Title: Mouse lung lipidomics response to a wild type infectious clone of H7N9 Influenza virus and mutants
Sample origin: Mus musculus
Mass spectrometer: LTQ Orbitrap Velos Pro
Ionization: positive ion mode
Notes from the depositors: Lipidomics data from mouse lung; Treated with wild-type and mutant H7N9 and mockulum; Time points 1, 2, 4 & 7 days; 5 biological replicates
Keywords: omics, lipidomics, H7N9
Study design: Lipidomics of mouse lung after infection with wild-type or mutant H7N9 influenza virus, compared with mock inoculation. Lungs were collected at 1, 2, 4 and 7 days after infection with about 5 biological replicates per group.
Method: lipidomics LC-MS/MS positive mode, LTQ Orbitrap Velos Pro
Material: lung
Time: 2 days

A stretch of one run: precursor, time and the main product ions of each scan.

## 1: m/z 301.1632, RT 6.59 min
mz[141.1730]=2  mz[159.1163]=4  mz[161.9910]=3  mz[163.0782]=3  mz[171.1104]=3  mz[187.1125]=3  mz[191.0446]=5  mz[199.1103]=3  mz[240.2306]=100  mz[251.0309]=6  mz[255.1662]=3  mz[265.1956]=5  mz[283.0764]=7  mz[283.2022]=9  mz[299.1077]=22

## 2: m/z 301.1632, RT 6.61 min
mz[99.0305]=3  mz[150.0947]=3  mz[157.0567]=3  mz[169.1249]=3  mz[175.2150]=4  mz[183.0868]=5  mz[185.0728]=8  mz[187.2029]=5  mz[196.1897]=4  mz[213.2232]=5  mz[217.1753]=5  mz[223.0916]=4  mz[227.1697]=4  mz[230.1064]=3  mz[238.1040]=12  mz[240.2786]=100  mz[241.2590]=15  mz[243.2945]=6  mz[245.1263]=6  mz[255.1845]=18  mz[256.2101]=26  mz[257.2940]=14  mz[259.3048]=7  mz[260.0992]=6  mz[265.2578]=12  mz[269.1689]=8  mz[283.1660]=77  mz[284.2041]=23

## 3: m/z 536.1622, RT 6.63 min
mz[104.1065]=4  mz[147.0649]=3  mz[149.0441]=53  mz[167.0545]=12  mz[184.0723]=9  mz[221.0833]=13  mz[223.0623]=11  mz[225.0412]=3  mz[239.0937]=6  mz[281.0498]=74  mz[299.0604]=100  mz[326.9642]=5  mz[341.0161]=9  mz[344.9747]=22  mz[355.0686]=3  mz[359.0268]=14  mz[415.0346]=43  mz[503.1051]=2

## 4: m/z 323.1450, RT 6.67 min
mz[153.1523]=4  mz[173.2231]=3  mz[179.1872]=3  mz[183.1351]=5  mz[186.1047]=3  mz[189.1190]=2  mz[191.1085]=2  mz[197.1570]=3  mz[203.1262]=3  mz[217.2028]=5  mz[231.1764]=3  mz[247.1360]=3  mz[251.1768]=2  mz[253.1933]=4  mz[255.2039]=3  mz[261.1807]=5  mz[263.1058]=5  mz[267.2469]=3  mz[277.2133]=15  mz[278.2180]=16  mz[279.2117]=5  mz[280.7700]=3  mz[287.3472]=13  mz[291.3242]=12  mz[293.2036]=3  mz[305.2818]=100  mz[306.2095]=8  mz[306.8644]=3

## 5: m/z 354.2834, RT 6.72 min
mz[103.0711]=100  mz[175.0157]=76  mz[267.0702]=5  mz[301.2292]=3  mz[309.2529]=11  mz[319.2558]=4  mz[336.2689]=15  mz[337.2772]=36

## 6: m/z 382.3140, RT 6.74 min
mz[97.0384]=4  mz[103.0237]=100  mz[140.1576]=3  mz[142.0338]=4  mz[175.0491]=64  mz[201.9910]=5  mz[222.0980]=6  mz[227.2653]=3  mz[270.2812]=3  mz[271.1980]=4  mz[286.1544]=3  mz[294.3138]=4  mz[319.2767]=27  mz[320.1558]=3  mz[322.1093]=13  mz[323.2346]=6  mz[324.2896]=6  mz[337.1960]=73  mz[338.0718]=8  mz[338.9859]=8  mz[341.1464]=5  mz[344.4155]=3  mz[346.2672]=9  mz[347.2649]=13  mz[350.3936]=4  mz[364.2487]=56  mz[365.2403]=41  mz[374.4220]=3

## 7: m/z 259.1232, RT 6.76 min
mz[111.0428]=14  mz[115.0767]=4  mz[116.9316]=5  mz[119.0333]=12  mz[123.0544]=6  mz[147.0812]=7  mz[161.0932]=7  mz[175.1958]=8  mz[182.1023]=6  mz[187.0954]=13  mz[196.1114]=5  mz[203.0846]=30  mz[204.2156]=6  mz[213.1305]=9  mz[214.1278]=15  mz[215.1034]=13  mz[217.1982]=12  mz[218.0682]=6  mz[219.1336]=4  mz[223.1193]=5  mz[226.2026]=14  mz[227.2014]=69  mz[227.8981]=8  mz[230.2231]=16  mz[239.1114]=5  mz[241.1702]=100  mz[242.2127]=35  mz[245.2645]=7

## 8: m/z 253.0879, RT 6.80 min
mz[95.0991]=3  mz[111.1346]=2  mz[123.1648]=2  mz[149.1944]=3  mz[151.1792]=5  mz[153.1204]=2  mz[163.0869]=2  mz[169.0925]=3  mz[174.9701]=5  mz[183.2182]=2  mz[189.1378]=6  mz[191.0474]=2  mz[193.1158]=6  mz[195.0730]=27  mz[197.1147]=17  mz[207.2576]=14  mz[209.2487]=4  mz[211.0818]=30  mz[217.2222]=21  mz[218.1003]=4  mz[221.1776]=5  mz[232.2053]=3  mz[235.2036]=100  mz[236.1352]=6

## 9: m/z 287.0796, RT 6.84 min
mz[97.0130]=4  mz[167.0786]=4  mz[177.0331]=100  mz[184.1682]=2  mz[185.1036]=2  mz[187.0668]=6  mz[188.1060]=2  mz[194.9438]=3  mz[197.0721]=2  mz[205.0334]=6  mz[213.1632]=4  mz[217.9693]=2  mz[222.1599]=2  mz[225.0191]=4  mz[227.1122]=14  mz[229.1392]=2  mz[231.1484]=8  mz[242.1918]=7  mz[243.1329]=7  mz[245.1478]=2  mz[245.8663]=3  mz[253.9020]=2  mz[255.1577]=5  mz[259.0776]=8  mz[259.9496]=4  mz[268.3081]=4  mz[269.1773]=38  mz[270.1631]=14

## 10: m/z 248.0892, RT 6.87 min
mz[153.1106]=3  mz[177.1355]=3  mz[188.1367]=10  mz[189.0615]=10  mz[190.0565]=5  mz[192.2085]=3  mz[203.0558]=9  mz[204.0367]=44  mz[205.0013]=100  mz[205.7787]=6  mz[209.1186]=2  mz[212.1444]=3  mz[230.2134]=12  mz[231.1476]=11

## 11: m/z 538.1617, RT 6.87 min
mz[104.1065]=6  mz[149.0440]=100  mz[150.0428]=12  mz[151.0409]=20  mz[167.0546]=24  mz[169.0498]=5  mz[184.0717]=14  mz[221.0837]=12  mz[223.0756]=11  mz[225.0432]=13  mz[239.0939]=7  mz[281.0497]=62  mz[282.0504]=25  mz[283.0467]=66  mz[299.0601]=80  mz[300.0609]=36  mz[301.0574]=87  mz[328.9614]=9  mz[341.0150]=4  mz[343.0137]=10  mz[344.9744]=15  mz[345.9734]=12  mz[346.9724]=50  mz[359.0257]=8  mz[361.0247]=18  mz[417.0337]=27  mz[419.8518]=5  mz[433.1561]=6

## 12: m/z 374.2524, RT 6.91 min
mz[97.0026]=4  mz[123.0843]=4  mz[137.0752]=3  mz[169.1027]=4  mz[211.1450]=4  mz[227.1032]=3  mz[236.1766]=4  mz[244.1142]=5  mz[251.2442]=4  mz[253.1748]=3  mz[255.2195]=11  mz[260.1476]=3  mz[263.0158]=3  mz[293.2587]=7  mz[295.2366]=10  mz[297.2624]=4  mz[301.0405]=3  mz[311.1608]=40  mz[311.8847]=5  mz[314.1157]=6  mz[314.9997]=4  mz[318.3727]=5  mz[329.1563]=100  mz[330.1315]=5  mz[339.2176]=3  mz[356.2753]=31  mz[357.1680]=35  mz[358.0774]=23

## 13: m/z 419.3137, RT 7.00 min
mz[127.0821]=85  mz[149.0033]=13  mz[265.3210]=18  mz[275.1525]=100  mz[293.1577]=47  mz[298.0695]=5  mz[300.2893]=2  mz[320.0572]=2  mz[355.4160]=2  mz[356.3047]=7  mz[357.7811]=2  mz[359.2022]=3  mz[363.2009]=5  mz[364.3720]=3  mz[373.4549]=4  mz[374.3105]=17  mz[375.2334]=5  mz[377.9103]=2  mz[383.3590]=3  mz[387.2084]=2  mz[400.6656]=3  mz[401.2907]=28  mz[402.2715]=12

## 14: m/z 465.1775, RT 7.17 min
mz[212.9896]=11  mz[255.2096]=2  mz[258.9704]=37  mz[331.2255]=6  mz[367.1364]=4  mz[377.1332]=3  mz[387.1790]=64  mz[388.1293]=4  mz[402.2242]=2  mz[403.3932]=3  mz[405.0898]=3  mz[407.2407]=2  mz[409.1186]=57  mz[420.3496]=13  mz[433.1721]=100  mz[434.1058]=3  mz[434.8715]=2  mz[446.2319]=3  mz[447.3486]=15  mz[448.1820]=22

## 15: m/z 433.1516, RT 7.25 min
mz[159.0239]=3  mz[215.1137]=11  mz[223.0477]=10  mz[244.9809]=12  mz[271.1757]=4  mz[279.1172]=31  mz[321.0119]=39  mz[322.9291]=6  mz[335.1433]=28  mz[377.0893]=100  mz[387.2134]=30  mz[388.2016]=30  mz[415.3758]=3

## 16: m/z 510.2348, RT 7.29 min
mz[104.1066]=2  mz[184.0722]=7  mz[321.0263]=3  mz[331.1289]=58  mz[369.1809]=9  mz[377.0898]=27  mz[387.1914]=69  mz[409.1159]=17  mz[433.1517]=100  mz[447.1679]=3  mz[465.1777]=51

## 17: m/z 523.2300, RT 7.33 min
mz[184.0605]=13  mz[195.0468]=7  mz[325.0583]=10  mz[342.3818]=8  mz[374.9224]=6  mz[385.3282]=5  mz[387.9405]=5  mz[399.4330]=6  mz[405.2861]=5  mz[413.4380]=5  mz[425.2969]=15  mz[427.0303]=6  mz[435.1748]=5  mz[446.9328]=6  mz[461.1410]=5  mz[462.2856]=5  mz[463.3473]=15  mz[465.1790]=100  mz[466.2095]=6  mz[477.8615]=5  mz[479.2595]=14  mz[480.1324]=5  mz[486.6526]=12  mz[487.5394]=10  mz[491.3956]=9  mz[504.2964]=43  mz[505.1410]=39  mz[506.1703]=14

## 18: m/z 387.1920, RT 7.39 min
mz[175.0145]=15  mz[176.0179]=8  mz[231.0768]=5  mz[232.0802]=6  mz[275.0663]=6  mz[276.0699]=8  mz[331.1288]=27  mz[332.1324]=100

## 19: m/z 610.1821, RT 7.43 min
mz[149.0440]=17  mz[167.0546]=4  mz[221.0830]=28  mz[225.0416]=2  mz[239.0936]=15  mz[266.9972]=4  mz[281.0494]=14  mz[285.0081]=28  mz[299.0601]=18  mz[344.9743]=4  mz[355.0678]=100  mz[400.9823]=11  mz[415.0339]=9  mz[418.9931]=6  mz[425.3241]=5  mz[489.0506]=2

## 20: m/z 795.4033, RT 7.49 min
mz[185.1295]=12  mz[187.1249]=8  mz[199.1622]=5  mz[331.2453]=100  mz[332.1888]=4  mz[409.2399]=30  mz[578.6360]=3  mz[609.3232]=39  mz[610.5258]=3  mz[663.4940]=6  mz[763.5459]=3  mz[777.2136]=5

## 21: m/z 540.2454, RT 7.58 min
mz[179.0459]=3  mz[181.0253]=4  mz[195.0405]=4  mz[209.0561]=2  mz[283.1082]=4  mz[313.1187]=14  mz[369.1812]=36  mz[383.0637]=2  mz[439.1261]=57  mz[495.1884]=100

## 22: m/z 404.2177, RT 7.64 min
mz[111.0848]=5  mz[143.1764]=5  mz[154.9709]=6  mz[163.0926]=6  mz[167.2035]=6  mz[169.1295]=8  mz[185.0815]=6  mz[187.0766]=7  mz[195.1176]=7  mz[199.0968]=10  mz[202.2443]=18  mz[223.1300]=11  mz[230.9956]=5  mz[246.1169]=7  mz[307.2079]=9  mz[319.1818]=11  mz[323.2478]=11  mz[325.3228]=19  mz[330.2222]=5  mz[341.2695]=100  mz[342.1975]=5  mz[344.0283]=6  mz[359.2872]=46  mz[369.3715]=13  mz[372.3296]=8  mz[374.3589]=8  mz[386.2957]=65  mz[387.3897]=26

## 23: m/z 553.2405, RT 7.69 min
mz[412.3241]=3  mz[417.0524]=3  mz[432.0711]=3  mz[433.3324]=4  mz[454.2798]=5  mz[455.3206]=8  mz[456.0246]=2  mz[461.2185]=9  mz[465.2420]=8  mz[466.3055]=7  mz[477.2413]=8  mz[479.2520]=3  mz[491.4443]=3  mz[493.2131]=5  mz[494.2301]=4  mz[495.1978]=100  mz[496.4046]=5  mz[497.2441]=8  mz[507.3991]=3  mz[508.5872]=2  mz[509.2810]=4  mz[512.8544]=3  mz[516.9285]=7  mz[521.5155]=3  mz[534.7216]=3  mz[535.3420]=21  mz[536.2818]=8  mz[542.5068]=3

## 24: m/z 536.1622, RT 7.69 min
mz[104.1066]=3  mz[147.0648]=3  mz[149.0441]=58  mz[167.0544]=13  mz[184.0723]=11  mz[221.0829]=12  mz[223.0621]=10  mz[225.0417]=5  mz[239.0932]=6  mz[281.0498]=73  mz[299.0603]=100  mz[326.9637]=5  mz[341.0165]=10  mz[344.9746]=24  mz[355.0690]=2  mz[359.0268]=16  mz[415.0346]=49  mz[503.1080]=2

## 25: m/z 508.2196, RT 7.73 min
mz[122.0779]=7  mz[137.1716]=2  mz[155.0877]=2  mz[348.3196]=3  mz[365.4095]=3  mz[368.0168]=3  mz[376.2088]=4  mz[387.3845]=3  mz[395.2561]=4  mz[410.3359]=2  mz[421.2476]=22  mz[427.2667]=5  mz[430.9476]=6  mz[445.4048]=6  mz[448.2577]=4  mz[449.1183]=2  mz[450.1228]=4  mz[462.3832]=5  mz[463.2107]=100  mz[464.4768]=6  mz[467.3174]=2  mz[472.5237]=2  mz[489.6691]=8  mz[490.3603]=39  mz[491.4893]=8  mz[492.1126]=2  mz[499.7257]=7  mz[508.2185]=3

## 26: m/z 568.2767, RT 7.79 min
mz[315.2183]=3  mz[352.3182]=2  mz[364.0569]=2  mz[428.1277]=4  mz[435.2788]=3  mz[459.4426]=2  mz[463.4062]=7  mz[464.4426]=2  mz[470.2184]=3  mz[481.1947]=10  mz[487.2706]=2  mz[488.3672]=2  mz[495.2088]=100  mz[496.0064]=2  mz[496.9328]=3  mz[505.3230]=14  mz[506.3161]=2  mz[508.0895]=7  mz[510.2642]=4  mz[511.0936]=2  mz[523.2177]=18  mz[525.2767]=2  mz[532.1983]=3  mz[533.3766]=3  mz[536.1620]=3  mz[550.3314]=25  mz[551.4863]=7

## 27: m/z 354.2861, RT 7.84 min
mz[103.0505]=100  mz[175.0692]=73  mz[267.0259]=4  mz[309.1816]=7  mz[318.2947]=3  mz[336.3169]=13  mz[337.3434]=39

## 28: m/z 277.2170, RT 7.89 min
mz[95.1207]=7  mz[121.1297]=13  mz[133.1244]=7  mz[135.1199]=24  mz[137.0858]=9  mz[149.1248]=18  mz[151.1009]=7  mz[161.0994]=11  mz[163.0967]=21  mz[165.0173]=26  mz[171.1847]=7  mz[175.1503]=17  mz[179.1941]=39  mz[195.1693]=14  mz[202.9902]=39  mz[205.0004]=7  mz[206.0570]=13  mz[207.1367]=17  mz[217.1404]=9  mz[219.1134]=8  mz[221.1510]=21  mz[231.0803]=27  mz[233.1331]=14  mz[234.0777]=6  mz[235.2180]=18  mz[241.1451]=41  mz[259.1854]=100  mz[260.0317]=8

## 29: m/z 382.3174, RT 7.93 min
mz[103.0687]=100  mz[175.1169]=71  mz[183.1235]=5  mz[220.2780]=5  mz[267.2486]=4  mz[278.2267]=4  mz[280.2166]=6  mz[283.3223]=2  mz[288.3019]=3  mz[293.2288]=4  mz[295.0271]=2  mz[301.1832]=5  mz[307.2682]=4  mz[311.0239]=3  mz[320.3354]=3  mz[321.7877]=4  mz[323.1965]=6  mz[337.2062]=64  mz[338.2253]=4  mz[339.1107]=7  mz[346.2572]=10  mz[347.2530]=9  mz[350.2915]=2  mz[364.3146]=48  mz[365.3267]=26  mz[366.3489]=3  mz[372.9278]=5  mz[373.7073]=5

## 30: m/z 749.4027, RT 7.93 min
mz[98.0960]=3  mz[110.0959]=3  mz[116.0701]=12  mz[139.1223]=3  mz[184.0721]=3  mz[185.1274]=100  mz[187.1430]=8  mz[199.1427]=4  mz[230.1850]=25  mz[285.2266]=4  mz[506.2033]=11  mz[520.2197]=12  mz[603.2922]=3  mz[605.3064]=4  mz[674.3675]=2  mz[749.3969]=7

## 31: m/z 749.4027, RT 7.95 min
mz[183.9819]=3  mz[185.0220]=30  mz[230.1697]=19  mz[244.1790]=9  mz[256.1870]=7  mz[285.2960]=5  mz[493.2359]=2  mz[506.3030]=15  mz[520.3278]=24  mz[563.3116]=21  mz[564.4244]=10  mz[565.3784]=49  mz[591.6727]=3  mz[603.2838]=79  mz[605.3794]=20  mz[609.1639]=2  mz[617.3469]=100  mz[618.2977]=4  mz[619.3590]=3  mz[621.4375]=3  mz[674.3802]=37  mz[675.4133]=2  mz[680.4307]=4  mz[714.4288]=3  mz[731.3767]=7

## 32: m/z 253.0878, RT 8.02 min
mz[111.1268]=3  mz[123.1474]=4  mz[125.1228]=2  mz[135.1180]=3  mz[137.1246]=8  mz[141.0511]=4  mz[153.1531]=4  mz[157.1008]=3  mz[165.1587]=3  mz[175.0942]=2  mz[176.9915]=3  mz[179.2074]=3  mz[189.2216]=3  mz[195.0199]=25  mz[197.1890]=5  mz[207.2618]=19  mz[211.1306]=24  mz[217.2328]=20  mz[217.9474]=2  mz[225.1617]=7  mz[225.9164]=2  mz[235.2006]=100  mz[236.1154]=7

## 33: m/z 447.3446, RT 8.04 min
mz[85.1206]=17  mz[141.0681]=65  mz[148.9898]=8  mz[155.0999]=3  mz[226.0662]=3  mz[255.2210]=3  mz[273.2514]=48  mz[287.9938]=5  mz[289.1133]=96  mz[307.2397]=42  mz[311.2745]=17  mz[328.1767]=2  mz[349.4107]=3  mz[383.0549]=4  mz[384.2212]=4  mz[387.1641]=8  mz[388.2958]=4  mz[389.3073]=3  mz[391.1707]=52  mz[392.2392]=2  mz[401.4642]=5  mz[402.2728]=10  mz[403.1224]=3  mz[411.2857]=4  mz[429.2949]=31  mz[430.1288]=13  mz[431.1519]=100  mz[431.9679]=6

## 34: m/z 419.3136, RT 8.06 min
mz[71.0976]=8  mz[127.0848]=50  mz[148.9303]=20  mz[155.0483]=2  mz[233.1721]=2  mz[245.1419]=9  mz[272.2570]=2  mz[275.0967]=100  mz[293.2382]=47  mz[301.1282]=31  mz[337.6781]=2  mz[355.4222]=2  mz[356.2480]=9  mz[359.1643]=8  mz[360.0381]=3  mz[361.1574]=2  mz[363.1537]=7  mz[373.3245]=3  mz[374.2287]=7  mz[375.2286]=3  mz[383.3179]=4  mz[401.2621]=23  mz[402.2850]=7  mz[402.9691]=3

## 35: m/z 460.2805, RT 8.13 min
mz[119.0816]=3  mz[169.0396]=4  mz[184.1530]=3  mz[295.1200]=3  mz[320.1075]=3  mz[325.0894]=3  mz[330.2137]=4  mz[339.2019]=3  mz[340.7273]=4  mz[355.2017]=5  mz[357.2523]=3  mz[361.2901]=4  mz[375.0493]=3  mz[379.1382]=13  mz[381.3103]=3  mz[387.2573]=14  mz[397.1062]=26  mz[397.7377]=3  mz[400.0409]=3  mz[401.3864]=3  mz[405.2246]=29  mz[415.2051]=100  mz[416.4247]=6  mz[417.4633]=6  mz[425.3733]=2  mz[428.2422]=3  mz[442.1949]=22  mz[443.3770]=22

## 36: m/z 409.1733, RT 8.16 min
mz[101.1243]=5  mz[191.0893]=8  mz[209.1884]=4  mz[213.8943]=4  mz[218.1722]=7  mz[227.1635]=4  mz[279.1056]=9  mz[303.1370]=4  mz[311.8551]=5  mz[323.2157]=5  mz[324.0974]=5  mz[338.1885]=17  mz[345.2347]=4  mz[346.2996]=14  mz[347.2864]=4  mz[349.1903]=11  mz[351.1744]=14  mz[351.8529]=7  mz[353.2118]=24  mz[364.3209]=44  mz[365.1091]=8  mz[366.1837]=11  mz[367.2957]=10  mz[373.2226]=19  mz[376.3593]=4  mz[391.2498]=100  mz[392.2597]=42  mz[400.7488]=4

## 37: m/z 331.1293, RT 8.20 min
mz[101.0760]=6  mz[174.9577]=76  mz[176.9600]=10  mz[181.0480]=6  mz[185.0369]=71  mz[187.1386]=6  mz[199.2558]=15  mz[227.2509]=7  mz[231.1153]=40  mz[232.1624]=6  mz[252.9602]=93  mz[254.1966]=6  mz[255.0187]=33  mz[256.1819]=9  mz[268.2265]=6  mz[269.2515]=9  mz[270.3324]=14  mz[271.3001]=21  mz[275.0753]=100  mz[276.1355]=5  mz[285.3039]=5  mz[286.2299]=14  mz[288.1445]=5  mz[289.1310]=7  mz[289.9757]=6  mz[301.2117]=8  mz[313.1950]=41  mz[314.2187]=10

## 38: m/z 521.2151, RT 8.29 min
mz[155.0009]=7  mz[184.0976]=10  mz[303.1614]=42  mz[327.2235]=8  mz[341.2478]=12  mz[343.3094]=9  mz[355.2575]=7  mz[385.3769]=8  mz[395.1401]=8  mz[423.4214]=8  mz[433.2520]=7  mz[443.1426]=7  mz[447.2185]=100  mz[448.2831]=82  mz[449.1579]=10  mz[461.5007]=12  mz[463.3745]=14  mz[465.2149]=24  mz[476.2152]=24  mz[477.2650]=9  mz[478.5197]=12  mz[485.3540]=19  mz[489.3591]=9  mz[502.8225]=28  mz[503.4582]=90  mz[504.4757]=27  mz[505.2386]=7  mz[512.9277]=10

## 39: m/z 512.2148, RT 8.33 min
mz[230.1068]=3  mz[232.8152]=3  mz[237.1986]=3  mz[273.2422]=7  mz[314.2432]=4  mz[325.2023]=3  mz[327.3267]=3  mz[349.7123]=5  mz[355.3394]=3  mz[363.2747]=3  mz[394.4231]=4  mz[413.1857]=8  mz[420.7016]=3  mz[431.2595]=13  mz[448.6792]=7  mz[449.4008]=34  mz[451.3473]=3  mz[452.3583]=4  mz[453.3537]=6  mz[454.2569]=9  mz[467.1615]=54  mz[468.2904]=11  mz[469.1412]=3  mz[476.3607]=3  mz[480.3030]=4  mz[493.1887]=7  mz[494.4025]=64  mz[495.4210]=100

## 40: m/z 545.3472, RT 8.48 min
mz[226.9756]=14  mz[255.1855]=7  mz[286.3085]=9  mz[375.9247]=8  mz[378.2067]=13  mz[385.3032]=9  mz[399.4099]=10  mz[404.4597]=21  mz[439.2849]=9  mz[440.2861]=8  mz[441.3820]=9  mz[454.9775]=7  mz[459.7011]=13  mz[464.3477]=8  mz[470.1280]=7  mz[471.3641]=9  mz[474.2065]=13  mz[481.3369]=11  mz[482.1737]=16  mz[485.3301]=13  mz[486.0961]=9  mz[487.0909]=9  mz[491.5716]=8  mz[500.3835]=38  mz[501.4873]=19  mz[509.4422]=20  mz[527.2444]=100  mz[528.6584]=10

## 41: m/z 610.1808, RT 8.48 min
mz[147.0655]=3  mz[149.0442]=42  mz[167.0543]=12  mz[221.0831]=54  mz[225.0417]=8  mz[239.0937]=25  mz[266.9975]=13  mz[268.9765]=5  mz[281.0500]=31  mz[285.0083]=100  mz[299.0603]=43  mz[339.0363]=3  mz[344.9752]=15  mz[355.0680]=89  mz[359.0255]=3  mz[400.9824]=30  mz[415.0338]=9  mz[418.9934]=15  mz[425.3240]=4

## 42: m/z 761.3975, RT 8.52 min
mz[184.0368]=4  mz[197.0560]=3  mz[199.1497]=6  mz[201.0569]=13  mz[242.1039]=11  mz[281.0781]=6  mz[282.0811]=7  mz[283.0591]=8  mz[284.0260]=4  mz[297.1519]=7  mz[343.0380]=3  mz[356.0775]=3  mz[357.0587]=3  mz[430.1313]=6  mz[431.1252]=4  mz[432.2126]=3  mz[505.1270]=11  mz[506.2509]=14  mz[520.3203]=7  mz[576.6411]=12  mz[615.3672]=14  mz[617.3476]=42  mz[619.4290]=100  mz[663.5356]=6  mz[674.4083]=4  mz[717.4426]=8  mz[742.6483]=5  mz[743.6740]=9

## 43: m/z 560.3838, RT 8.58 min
mz[145.0953]=6  mz[182.1458]=6  mz[184.0939]=19  mz[207.1011]=8  mz[273.2341]=6  mz[297.2379]=5  mz[368.2111]=6  mz[388.4135]=6  mz[403.2306]=12  mz[407.4587]=6  mz[446.2895]=5  mz[456.2801]=8  mz[461.3763]=8  mz[462.4415]=19  mz[469.4322]=6  mz[475.3438]=6  mz[479.4495]=16  mz[483.9583]=5  mz[486.3653]=7  mz[487.4371]=13  mz[489.5650]=6  mz[497.4430]=51  mz[499.8317]=9  mz[502.5432]=10  mz[515.4612]=47  mz[525.5963]=6  mz[542.3386]=100  mz[543.3818]=32

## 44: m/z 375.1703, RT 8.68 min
mz[263.0457]=50  mz[319.1083]=100  mz[375.1707]=53

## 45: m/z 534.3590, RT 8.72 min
mz[91.0762]=2  mz[112.1195]=2  mz[208.9555]=2  mz[295.3362]=2  mz[347.9219]=3  mz[375.1709]=8  mz[376.1735]=41  mz[377.1767]=49  mz[398.4393]=2  mz[431.2314]=4  mz[432.2357]=45  mz[433.2387]=100  mz[474.8695]=15  mz[488.2999]=8  mz[489.3012]=66  mz[492.8802]=5  mz[512.6775]=2  mz[534.3592]=24

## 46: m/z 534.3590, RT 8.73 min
mz[431.2890]=3  mz[432.2645]=16  mz[433.2612]=20  mz[487.4917]=5  mz[488.3806]=55  mz[489.3230]=100  mz[489.9421]=6

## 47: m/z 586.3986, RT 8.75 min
mz[177.0925]=3  mz[184.1889]=4  mz[213.1291]=3  mz[277.2748]=3  mz[311.2072]=4  mz[355.3305]=3  mz[373.3055]=3  mz[423.2573]=3  mz[431.3337]=11  mz[440.3384]=4  mz[451.3142]=3  mz[466.3111]=3  mz[487.2788]=100  mz[489.1925]=3  mz[496.1383]=3  mz[505.4579]=5  mz[523.4152]=13  mz[525.1199]=10  mz[526.2852]=23  mz[527.3035]=6  mz[536.2065]=6  mz[541.4127]=18  mz[542.7854]=6  mz[544.2667]=5  mz[545.3567]=7  mz[568.2700]=20  mz[569.5060]=20  mz[571.2328]=3

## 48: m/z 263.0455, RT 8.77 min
mz[89.1073]=2  mz[98.9746]=3  mz[105.0476]=6  mz[109.1273]=4  mz[121.1159]=3  mz[133.1221]=8  mz[135.1070]=6  mz[147.1097]=3  mz[149.1706]=4  mz[151.0428]=22  mz[153.1855]=3  mz[161.1744]=3  mz[165.1512]=15  mz[177.1731]=2  mz[187.0615]=3  mz[189.2339]=6  mz[195.1342]=19  mz[201.1460]=10  mz[203.1358]=11  mz[205.1106]=15  mz[207.1896]=5  mz[217.2524]=6  mz[221.0479]=3  mz[227.2000]=4  mz[234.1517]=3  mz[244.2756]=3  mz[245.1890]=100  mz[246.0753]=5

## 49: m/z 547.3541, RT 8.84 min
mz[301.1768]=3  mz[323.0706]=5  mz[362.3298]=9  mz[405.3674]=17  mz[431.3396]=4  mz[435.3792]=3  mz[442.2449]=11  mz[445.2292]=3  mz[447.1940]=7  mz[448.2180]=13  mz[455.2131]=3  mz[466.4404]=3  mz[484.4918]=4  mz[487.2568]=54  mz[488.3611]=19  mz[489.3300]=6  mz[491.3206]=5  mz[501.1832]=5  mz[502.2698]=100  mz[503.2820]=5  mz[512.3669]=3  mz[515.2963]=16  mz[528.6727]=6  mz[529.3400]=49  mz[530.3655]=95  mz[531.1826]=4  mz[532.1370]=5  mz[538.2492]=8

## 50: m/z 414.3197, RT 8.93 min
mz[97.0526]=7  mz[103.0148]=3  mz[109.0546]=7  mz[123.0452]=10  mz[135.1257]=3  mz[137.0531]=9  mz[144.0914]=5  mz[144.9614]=34  mz[147.0992]=3  mz[151.0715]=6  mz[157.0074]=4  mz[161.0308]=6  mz[193.1141]=42  mz[211.1002]=100  mz[217.1472]=22  mz[235.1531]=20  mz[253.2086]=6  mz[255.1702]=4  mz[271.2044]=5  mz[313.1325]=4  mz[337.2193]=15  mz[351.2847]=10  mz[354.2305]=3  mz[355.2452]=73  mz[369.1834]=100  mz[370.1635]=4  mz[396.1390]=7  mz[397.2943]=10

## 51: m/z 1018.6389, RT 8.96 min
mz[477.2907]=6  mz[531.3572]=80  mz[532.3888]=100  mz[647.1791]=9  mz[672.3802]=12  mz[767.3523]=9  mz[787.4325]=8  mz[819.0183]=10  mz[827.3116]=12  mz[831.4907]=6  mz[873.5293]=10  mz[877.6116]=6  mz[878.6891]=12  mz[888.4889]=11  mz[891.0494]=12  mz[896.4818]=10  mz[897.5190]=26  mz[900.6078]=6  mz[908.2625]=7  mz[915.2625]=22  mz[936.3640]=6  mz[955.7883]=16  mz[960.3251]=7  mz[970.2990]=7  mz[975.7382]=8  mz[978.3562]=6  mz[996.5442]=9  mz[1000.6903]=41
